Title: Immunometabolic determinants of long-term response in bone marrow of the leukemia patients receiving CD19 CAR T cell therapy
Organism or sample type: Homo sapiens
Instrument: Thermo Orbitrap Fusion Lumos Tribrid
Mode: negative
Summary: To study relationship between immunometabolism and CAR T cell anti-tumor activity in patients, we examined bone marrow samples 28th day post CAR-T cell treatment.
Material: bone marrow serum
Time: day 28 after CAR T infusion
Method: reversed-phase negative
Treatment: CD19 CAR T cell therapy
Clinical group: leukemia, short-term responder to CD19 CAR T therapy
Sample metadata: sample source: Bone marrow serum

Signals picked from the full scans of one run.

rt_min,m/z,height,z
11.03,427.0406,4.8e5,-
11.03,301.1295,4.7e5,-
11.03,189.0405,4.6e5,-
11.03,423.0277,4.5e5,-
11.03,591.0282,4.4e5,-
11.03,503.0345,4.3e5,-
11.03,541.0508,4.2e5,-
11.03,210.9996,4.1e5,-
11.03,455.0345,4.1e5,-
11.03,470.9894,4.1e5,-
11.03,315.1450,4.0e5,-
11.03,468.3778,3.8e5,-
11.03,277.0100,3.6e5,-
11.03,315.0269,3.4e5,-
11.04,395.3167,8.6e5,-
11.04,231.0874,8.0e5,-
11.04,473.2820,5.7e5,-
11.04,343.1400,5.4e5,-
11.04,539.4313,4.7e5,-
11.04,270.9813,3.6e5,-
11.05,492.9934,4.4e5,-
11.05,364.9857,4.0e5,-
11.08,479.3744,5.9e5,-
11.08,134.8652,4.8e5,-
11.08,803.5639,4.2e5,-
11.09,375.2752,8.5e5,-
11.09,459.3484,8.3e5,-
11.09,365.2463,7.7e5,-
11.09,229.1082,5.7e5,-
11.10,489.3586,1.1e6,-
11.10,215.0924,1.1e6,-
11.10,157.0506,9.3e5,-
11.10,243.0874,6.1e5,-
11.10,257.1030,5.8e5,-
11.10,259.1186,5.7e5,-
11.10,187.0612,5.2e5,-
11.10,559.3982,4.6e5,-
11.10,213.0768,4.4e5,-
11.10,439.3798,4.3e5,-
11.10,257.1395,4.1e5,-
11.10,667.5343,4.0e5,-
11.10,117.0193,3.5e5,-
11.11,491.3744,8.6e5,-
11.11,273.1343,7.2e5,-
11.11,409.3328,5.7e5,-
11.11,131.0350,5.5e5,-
11.11,599.0152,4.0e5,-
11.11,533.3839,3.9e5,-
11.11,229.0717,3.6e5,-
11.12,617.0260,4.2e5,-
11.12,471.3482,4.0e5,-
11.12,829.5766,3.3e5,-
11.14,509.3848,8.9e5,-
11.14,254.9866,6.1e5,-
11.14,319.0193,4.7e5,-
11.14,639.0290,4.1e5,-
11.15,523.0403,4.3e5,-
11.15,583.0021,4.0e5,-
11.15,605.0262,3.8e5,-
11.15,560.9991,3.7e5,-
11.15,402.9843,3.5e5,-
11.16,319.0387,3.7e5,-
11.16,233.0042,3.5e5,-
11.16,659.0365,3.5e5,-
11.16,591.0485,3.2e5,-
11.17,427.0402,3.7e5,-
11.17,589.4476,5.7e5,-
11.17,381.3373,5.7e5,-
11.17,306.9825,3.7e5,-
11.18,223.0198,6.5e5,-
11.18,397.3324,4.6e5,-
11.18,559.0029,4.1e5,-
11.18,466.3622,4.1e5,-
11.18,541.0508,3.8e5,-
11.18,349.0293,3.8e5,-
11.18,829.5763,3.7e5,-
11.18,551.0156,3.7e5,-
11.18,597.0559,3.5e5,-
11.18,465.0368,3.2e5,-
11.19,302.9879,8.2e5,-
11.19,266.9869,6.3e5,-
11.20,252.9907,6.6e5,-
11.20,421.0298,3.5e5,-
11.20,185.0030,3.4e5,-
11.20,553.0319,3.1e5,-
11.21,345.0157,7.3e5,-
11.21,579.0089,4.0e5,-
11.21,572.9989,3.7e5,-
11.21,142.9926,3.5e5,-
11.22,205.0092,4.8e5,-
11.22,206.9883,4.7e5,-
11.22,617.0259,3.9e5,-
11.22,625.0506,3.9e5,-
11.22,495.0460,3.8e5,-
11.22,536.9996,3.2e5,-
11.23,128.9967,4.4e5,-
11.23,236.9960,4.1e5,-
11.24,591.0483,3.5e5,-
11.25,337.0293,8.5e5,-
11.25,154.9926,5.1e5,-
